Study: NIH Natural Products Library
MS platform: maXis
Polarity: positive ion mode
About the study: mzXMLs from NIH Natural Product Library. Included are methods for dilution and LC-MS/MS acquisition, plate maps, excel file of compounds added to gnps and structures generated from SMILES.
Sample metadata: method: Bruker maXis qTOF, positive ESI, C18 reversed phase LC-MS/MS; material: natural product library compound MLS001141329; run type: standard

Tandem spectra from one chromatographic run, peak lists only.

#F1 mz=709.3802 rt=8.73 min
709.377:52
707.495:61
707.448:74
706.516:45
705.580:36
705.497:54
703.038:35
661.468:48
661.431:70
542.144:49
531.630:37
514.281:37
497.286:37
496.270:39
495.256:100
441.304:41
387.207:47
383.132:43
371.152:66
355.934:41
353.187:33
352.167:36
335.068:35
331.065:38
329.178:41
311.311:35
284.274:44
252.871:37
218.916:51
217.100:47
206.906:36
163.074:33
159.015:34
158.966:97
135.060:44
122.035:40

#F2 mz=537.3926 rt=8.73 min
537.389:100
535.464:25
535.312:18
534.842:23
534.341:38
533.329:18
497.301:24
481.262:24
481.210:27
409.786:20
371.162:51
369.201:32
302.067:32
291.888:30
284.318:26
282.274:38
266.147:36
265.958:34
252.887:23
225.043:30
186.111:29
158.962:78
145.108:27
136.017:32
132.993:32
130.995:25
129.989:72
98.852:31

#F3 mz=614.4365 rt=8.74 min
614.436:100
611.396:22
598.488:20
577.400:30
557.479:22
556.244:20
531.405:18
503.336:16
503.297:24
502.319:49
490.942:24
487.653:20
479.295:22
445.163:17
411.133:19
357.077:21
341.272:16
334.060:23
314.267:18
311.290:22
297.117:19
289.164:19
286.012:18
284.261:20
283.267:40
262.913:16
255.234:16
242.959:17
240.972:27
238.931:16
175.046:20
158.967:23
140.048:16
135.009:25
123.115:21
107.047:20

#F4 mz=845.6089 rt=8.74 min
845.610:100
844.090:33
843.594:38
778.548:18
673.463:22
646.406:18
621.365:20
601.427:21
516.938:23
478.173:20
463.193:19
450.216:21
413.263:18
404.269:18
372.152:18
355.142:20
345.217:19
337.089:22
307.184:18
304.980:18
297.104:60
280.100:19
279.092:49
267.968:21
265.967:24
251.077:18
230.966:18
226.950:47
222.839:18
215.069:23
211.099:20
205.088:30
184.140:23
158.965:19
147.989:18
106.016:20

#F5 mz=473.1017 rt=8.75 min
473.107:8
471.348:22
471.340:10
471.228:10
471.057:9
469.378:13
439.254:8
355.398:13
323.022:9
298.987:9
289.036:11
288.052:7
288.022:14
286.049:11
284.036:14
241.801:10
217.946:15
216.198:13
213.023:11
195.107:14
184.892:13
175.847:13
173.122:17
172.119:100
171.097:6
170.097:12
165.846:10
163.092:14
136.966:14
135.010:11
129.992:26
128.152:10
118.053:8
117.050:12
116.050:22
104.917:12

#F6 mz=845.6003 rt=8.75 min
845.603:100
844.082:26
843.582:26
842.640:16
842.594:13
785.599:16
774.727:14
674.482:17
597.340:14
561.660:13
561.340:15
530.319:13
440.064:12
394.276:13
363.928:14
362.926:14
355.282:14
354.899:14
345.199:15
333.951:15
306.888:12
280.082:12
279.089:39
277.159:12
271.955:14
265.964:23
261.083:16
230.936:14
226.950:37
207.956:12
191.083:17
185.916:14
171.079:12
166.035:15
160.974:15
159.073:12

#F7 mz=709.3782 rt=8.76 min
707.482:51
706.733:46
706.539:35
706.507:26
706.455:27
706.188:27
705.442:31
665.937:31
661.474:31
641.991:30
601.462:28
554.350:30
549.006:33
539.118:25
509.288:35
492.788:29
472.155:36
439.200:33
439.146:30
436.921:33
371.163:34
370.771:30
362.972:31
350.280:30
326.270:30
309.138:29
294.205:27
265.970:100
242.929:35
232.979:30
226.951:41
216.925:43
158.961:28
155.109:43
129.988:34
108.051:41

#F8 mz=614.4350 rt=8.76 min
614.438:100
612.507:37
611.426:36
611.382:35
610.934:28
608.345:26
578.879:26
573.085:29
570.388:30
545.487:35
503.335:72
494.304:28
428.052:28
409.144:33
405.275:31
391.196:28
390.191:28
382.225:29
380.224:40
379.207:30
337.931:28
320.875:39
311.293:26
283.267:26
279.213:31
264.157:31
256.228:26
255.127:27
240.957:27
216.913:30
214.942:37
207.141:26
186.897:26
158.967:30
135.007:33
96.921:30

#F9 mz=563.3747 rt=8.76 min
563.377:100
561.399:39
560.498:11
560.279:12
559.516:13
556.399:14
538.144:12
506.306:15
487.333:10
471.389:12
391.912:10
366.918:13
341.210:15
318.132:11
313.112:12
282.281:12
282.208:10
281.294:21
259.927:11
252.889:14
248.868:14
240.966:10
226.953:26
221.119:12
209.912:14
184.976:12
184.889:11
174.943:13
168.096:14
158.966:20
156.989:12
123.100:14

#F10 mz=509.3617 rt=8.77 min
509.367:100
507.480:36
507.339:23
507.283:24
506.427:27
506.343:51
506.292:20
489.343:13
465.218:18
450.711:15
441.292:17
441.217:22
385.188:19
371.151:20
365.243:28
294.806:20
246.906:25
244.850:16
228.234:25
188.023:20
170.021:20
158.967:31
155.069:11
142.146:24
130.163:34
129.981:24
111.038:26
107.964:31

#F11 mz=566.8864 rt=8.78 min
565.341:24
565.265:23
564.466:30
564.377:97
564.328:30
564.295:34
563.371:45
535.824:47
524.501:24
523.849:36
513.325:24
409.142:24
380.185:26
369.198:26
341.103:28
341.077:28
311.701:26
299.145:50
294.943:31
283.262:25
282.271:53
260.948:29
246.894:27
244.846:32
240.244:29
227.955:39
226.954:100
225.898:27
193.078:36
161.060:41
158.968:75
158.018:32
153.059:40
136.048:38
108.892:50

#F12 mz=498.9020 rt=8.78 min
497.354:11
496.834:24
495.393:5
458.332:14
456.327:14
422.335:16
401.290:22
395.185:14
380.286:14
337.112:2
284.097:20
275.108:14
271.331:24
269.074:19
267.155:14
252.879:16
235.153:15
233.104:16
226.957:18
184.900:9
173.113:18
169.044:9
160.116:18
158.965:100
135.074:14
131.940:15

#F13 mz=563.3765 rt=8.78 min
563.376:100
561.538:13
561.500:9
561.383:28
560.524:11
560.430:13
500.915:10
444.534:11
440.335:12
421.137:13
393.237:9
388.763:10
378.654:13
369.871:11
358.244:13
342.092:11
325.333:14
317.026:10
313.143:13
310.318:11
302.895:10
295.097:9
283.269:9
282.275:19
281.300:13
275.161:9
254.958:12
233.967:11
226.957:29
186.916:13
181.096:15
168.887:17
158.964:28
144.079:15
122.099:15
105.986:11

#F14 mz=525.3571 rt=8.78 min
523.604:100
523.316:35
523.252:30
522.598:54
522.501:36
521.365:36
483.947:32
482.412:41
468.464:28
468.357:26
467.315:38
437.242:27
435.213:26
431.274:33
418.161:25
372.172:26
342.266:29
321.029:57
311.308:33
298.361:35
297.722:25
294.950:34
281.005:35
279.989:41
270.311:30
253.267:33
252.976:36
252.884:39
196.132:38
184.987:31
184.899:39
184.105:28
181.085:39
171.155:24
148.011:58
109.079:34

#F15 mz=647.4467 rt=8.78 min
647.443:100
645.535:69
645.486:97
645.016:29
644.584:35
644.288:31
612.396:38
603.430:32
584.635:31
568.354:31
545.366:29
535.315:47
532.783:29
509.365:29
509.019:36
431.344:36
417.380:31
407.249:31
395.253:34
375.720:32
341.077:35
339.876:28
283.279:29
265.970:60
243.942:36
239.236:34
230.903:37
227.939:31
218.920:32
216.925:35
195.029:28
184.889:35
158.957:35
155.060:32
151.977:37
129.988:28

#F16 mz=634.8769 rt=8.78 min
632.506:32
631.605:34
630.310:29
629.326:29
597.885:33
547.431:31
517.781:34
507.484:27
503.502:29
490.299:35
480.800:34
453.979:36
439.150:27
427.879:40
330.176:28
311.293:38
311.048:46
310.309:34
300.789:29
298.932:42
297.111:36
292.926:38
283.254:38
283.198:39
245.205:31
226.953:83
213.192:31
198.957:27
197.973:33
192.997:31
184.886:38
183.062:36
158.964:100
139.038:32
130.988:32
107.964:35

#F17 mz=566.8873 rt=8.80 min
565.381:67
564.649:26
564.367:72
563.367:99
563.307:23
532.865:32
523.206:28
507.327:30
480.367:27
468.167:38
454.242:37
453.207:27
433.152:30
432.820:29
432.353:34
415.312:50
397.146:26
381.206:27
374.154:26
360.315:30
351.178:30
343.142:32
329.344:35
299.117:28
298.347:30
294.280:25
282.283:45
226.951:100
215.134:25
186.954:38
185.889:37
184.894:40
159.995:43
158.963:85
133.982:35
130.160:31

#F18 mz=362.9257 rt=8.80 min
347.169:47
345.132:35
342.987:26
314.197:38
304.136:30
284.303:100
273.104:26
264.125:19
226.949:17
211.029:27
206.071:40
158.967:24

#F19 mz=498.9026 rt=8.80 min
497.362:61
497.255:26
496.838:43
496.576:32
495.840:72
441.215:70
437.491:59
434.250:49
391.089:81
342.265:55
338.282:28
335.225:41
332.839:35
318.789:43
296.946:35
295.131:70
290.238:66
283.256:61
275.260:26
270.856:50
267.997:51
265.070:34
248.899:49
226.955:46
209.076:50
208.076:51
199.139:73
184.884:58
172.127:58
158.965:100
157.073:54
156.137:30
143.065:64
142.937:59
120.978:38
105.996:53

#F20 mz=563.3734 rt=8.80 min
563.381:100
561.400:36
560.684:14
560.519:9
560.401:13
560.335:7
559.509:7
545.542:9
528.318:11
526.855:14
505.343:14
476.280:8
462.525:11
453.813:11
426.270:11
412.272:11
390.267:8
371.166:10
363.123:8
327.141:8
321.125:9
282.282:14
281.289:14
263.310:10
243.935:8
231.774:8
226.952:51
212.161:11
192.936:8
191.036:13
172.114:13
170.967:13
158.965:24
151.967:8

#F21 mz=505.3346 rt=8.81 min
505.337:100
503.376:18
503.323:25
503.306:21
502.430:22
502.335:20
496.927:28
487.333:27
449.275:17
448.285:18
445.235:16
441.308:19
437.235:24
420.365:16
371.162:26
363.173:27
353.124:17
337.229:23
332.305:21
327.231:19
299.176:17
273.187:16
266.969:30
250.015:26
236.981:24
230.951:19
227.225:29
188.992:20
184.889:15
181.087:30
175.027:18
167.993:18
162.997:23
158.962:26
132.989:20
129.991:33

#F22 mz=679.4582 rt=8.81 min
677.459:99
675.443:62
635.347:51
622.907:47
557.408:54
553.342:63
519.385:46
495.274:97
441.250:47
440.201:59
439.209:100
430.278:55
419.240:55
386.341:62
381.851:59
381.292:50
381.145:55
373.159:54
371.170:46
360.333:46
352.204:49
327.944:47
322.117:59
321.970:46
320.879:50
319.237:50
311.294:81
298.360:56
274.145:47
268.956:55
252.998:47
233.973:51
226.958:55
210.995:60
158.970:58
129.988:56

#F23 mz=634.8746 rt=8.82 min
632.435:34
631.360:17
581.242:20
575.193:20
541.821:16
510.331:24
457.676:16
456.965:24
427.315:20
337.273:17
313.154:19
311.321:20
311.292:23
310.310:22
295.104:23
294.878:19
284.271:24
283.253:33
263.036:22
235.095:20
226.950:100
219.978:18
214.271:19
213.931:25
206.166:17
186.897:20
183.099:17
177.806:24
171.064:18
158.962:38
135.003:24
129.994:22
126.875:23
122.092:24
121.000:20
96.930:19

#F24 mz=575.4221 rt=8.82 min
575.426:100
573.849:18
573.552:16
573.440:35
573.399:22
558.679:12
541.422:14
528.414:10
523.107:18
517.147:14
509.351:15
493.292:16
471.420:12
463.315:38
408.986:11
372.164:13
371.161:24
357.149:13
351.178:16
298.351:14
284.261:15
283.275:15
261.998:15
239.088:17
236.985:15
236.158:13
229.149:16
228.210:15
215.134:11
212.153:18
191.929:12
178.946:15
166.084:13
158.957:13
130.006:15

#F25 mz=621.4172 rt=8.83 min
621.424:100
619.691:16
619.433:14
619.399:25
618.549:32
618.449:11
618.356:13
606.741:12
597.209:19
591.406:13
585.574:11
579.377:17
562.363:15
557.391:11
533.381:13
531.778:12
490.687:14
467.325:21
388.794:11
387.132:16
379.208:12
373.174:13
341.353:11
311.293:25
310.297:12
297.272:18
286.187:11
265.982:11
242.941:13
227.954:22
226.955:14
216.931:21
214.968:16
168.941:18
158.960:12
145.972:14

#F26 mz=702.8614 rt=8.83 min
700.603:19
698.955:24
669.985:18
661.425:19
657.459:24
645.531:24
617.510:18
544.344:18
530.379:19
505.245:21
473.345:19
459.355:19
388.920:22
367.185:18
362.925:32
352.193:18
348.197:19
326.965:20
326.148:17
320.120:18
312.943:22
311.294:18
301.197:18
252.992:20
240.093:19
226.952:100
226.742:19
224.759:30
205.113:18
184.108:18
158.964:52
141.049:22
132.994:22
129.988:26
121.936:28
109.100:20

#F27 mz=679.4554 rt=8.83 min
679.463:100
677.580:16
677.528:32
677.454:67
677.362:25
676.452:20
648.382:15
628.638:16
613.324:17
600.804:17
595.464:16
570.135:15
546.370:17
501.766:14
495.336:16
477.315:14
429.391:21
409.223:14
383.129:29
381.005:17
357.141:19
347.184:25
343.128:17
327.094:19
327.069:16
325.313:17
311.311:15
292.317:16
265.962:14
252.951:16
226.955:31
214.962:21
191.185:19
188.031:14
132.989:19
128.951:21

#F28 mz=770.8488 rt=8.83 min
769.060:24
768.541:36
768.066:24
767.513:32
722.449:27
687.088:24
648.402:23
633.312:22
626.150:26
535.930:33
473.080:26
463.327:24
460.328:28
429.263:22
416.990:23
414.774:25
393.897:28
392.843:28
364.943:27
363.924:25
362.935:27
329.258:31
298.860:22
294.939:22
269.858:25
256.926:26
252.849:25
228.956:24
226.953:100
223.062:29
192.009:25
175.961:26
162.998:22
158.962:35
156.157:33
146.996:27

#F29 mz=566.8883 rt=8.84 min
565.384:15
565.216:13
564.664:13
564.384:36
563.404:16
563.370:26
563.321:16
496.248:13
444.185:12
422.212:19
410.322:17
395.157:12
365.239:16
363.878:13
344.223:20
313.351:13
313.178:14
305.161:12
282.274:19
242.913:19
235.128:18
229.016:19
226.953:100
221.148:12
214.875:21
184.892:13
181.120:17
171.100:16
165.054:15
158.964:68
138.986:17
132.991:15
129.992:16
122.035:18
118.868:15
107.978:16

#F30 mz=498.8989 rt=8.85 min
497.398:36
496.341:31
481.157:29
480.302:29
480.202:28
458.822:14
457.305:31
456.327:62
454.386:44
444.324:44
440.318:43
415.268:39
372.993:11
371.189:32
369.695:21
359.269:41
311.230:34
306.205:25
271.243:25
226.954:64
204.085:31
195.118:46
179.103:33
158.965:100
131.150:39
129.992:39
123.040:48
101.949:31

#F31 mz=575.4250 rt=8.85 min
575.417:88
573.847:31
573.534:29
573.485:46
573.419:97
573.328:40
572.489:46
572.427:34
572.342:53
529.343:30
488.326:32
474.341:55
464.320:46
463.262:38
453.339:30
443.301:35
439.266:36
399.291:42
385.172:34
371.164:100
365.395:33
351.173:45
341.154:33
301.207:31
254.253:35
239.088:30
237.171:36
217.928:45
216.922:38
202.986:37
187.112:33
174.081:36
168.941:40
166.092:43
158.967:38
119.159:63

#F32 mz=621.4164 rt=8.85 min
621.413:100
619.529:19
619.452:15
619.414:25
619.404:11
618.518:11
618.418:19
617.830:12
616.016:13
589.379:11
579.338:15
572.994:11
571.885:12
561.414:12
552.425:16
551.406:12
529.343:16
503.591:11
500.353:15
499.352:12
465.260:14
443.255:12
408.213:14
407.312:15
395.917:13
375.199:12
341.367:14
340.359:19
339.348:12
313.291:12
227.966:12
226.954:20
197.970:13
193.127:13
184.889:14
158.966:11

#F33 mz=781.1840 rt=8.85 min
781.191:100
779.578:23
779.524:25
778.579:23
777.593:14
769.186:16
761.505:14
725.602:15
670.139:13
577.405:14
523.830:14
517.654:20
498.823:16
447.897:14
441.158:19
430.930:20
420.859:15
395.814:16
393.213:14
385.121:19
372.936:18
309.999:14
266.163:14
265.959:19
263.016:13
243.944:18
242.922:15
226.950:27
216.922:16
202.992:18
197.975:24
175.955:18
158.969:16
129.988:14
123.090:18
122.097:33

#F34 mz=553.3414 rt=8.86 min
551.817:18
551.691:19
551.634:40
551.414:49
551.361:29
550.681:20
550.625:100
550.551:22
550.470:19
518.845:16
510.865:17
495.366:15
494.379:17
485.235:19
447.114:14
423.308:14
397.202:20
385.145:14
372.928:14
370.216:15
369.204:20
353.397:24
352.398:18
313.171:16
300.351:15
299.358:15
298.352:40
296.339:18
289.757:14
210.042:20
196.056:26
174.128:19
129.988:21
127.039:23
119.979:22
114.065:22

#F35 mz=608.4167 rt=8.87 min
608.422:100
606.902:9
606.392:9
605.433:20
595.687:10
589.375:9
587.005:7
567.368:8
539.349:7
530.351:8
525.631:8
467.353:8
465.540:7
452.179:9
449.736:7
447.817:7
385.176:8
371.166:9
355.068:12
342.346:8
333.068:8
313.305:8
295.326:8
286.012:8
285.003:7
282.271:9
277.185:9
226.952:8
222.118:8
200.036:9
197.973:8
184.889:8
181.954:9
173.079:9
135.000:8
129.988:14

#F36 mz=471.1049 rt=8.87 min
471.109:23
469.382:64
469.320:18
469.279:22
468.352:23
455.864:22
429.350:27
425.355:17
425.318:21
403.158:22
370.331:41
368.346:18
363.856:31
315.165:34
286.056:34
284.127:22
284.013:29
276.155:31
263.885:29
252.871:25
239.088:22
238.068:24
200.953:27
184.111:32
174.104:21
173.118:71
172.116:100
158.960:22
139.926:22
134.001:17
133.985:32
132.989:27
117.059:30
116.053:96
114.083:29
111.103:36

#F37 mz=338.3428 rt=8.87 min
336.257:42
312.179:56
276.142:47
223.130:71
210.226:61
190.817:8
163.145:73
149.137:75
140.112:37
133.989:61
133.079:54
123.117:64
107.085:71
100.085:100

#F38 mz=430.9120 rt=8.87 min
429.317:24
428.999:24
412.252:21
398.234:29
363.180:39
339.337:34
313.305:32
312.292:17
311.360:10
311.297:100
258.140:26
245.065:14
226.953:39
226.101:34
186.196:29
184.895:40
162.013:27
159.968:41
159.115:22
158.962:27
157.903:38
147.963:24

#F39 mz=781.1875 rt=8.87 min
781.183:100
779.523:87
779.386:22
778.693:23
682.130:30
591.846:23
583.317:24
545.305:23
543.383:25
535.847:22
522.174:26
511.271:30
508.152:22
493.243:25
492.465:23
457.314:23
454.183:25
453.165:22
449.347:27
439.292:23
371.167:78
359.016:22
357.152:23
355.143:23
329.178:25
312.003:25
296.905:27
271.184:23
226.956:42
196.112:21
178.095:23
158.969:33
133.000:32
129.988:28
123.093:30
122.097:53

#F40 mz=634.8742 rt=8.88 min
632.486:32
631.745:35
631.427:67
614.447:35
610.403:53
599.321:44
545.375:35
513.384:30
465.316:40
452.856:31
447.266:38
445.302:34
437.196:34
430.897:31
407.369:48
384.232:31
365.186:47
362.939:39
341.165:32
340.130:30
337.174:30
331.156:33
325.161:36
311.940:36
311.297:60
282.281:34
276.013:34
242.963:34
228.195:31
226.949:88
224.947:31
222.946:39
199.075:36
158.968:100
156.946:49
148.938:34
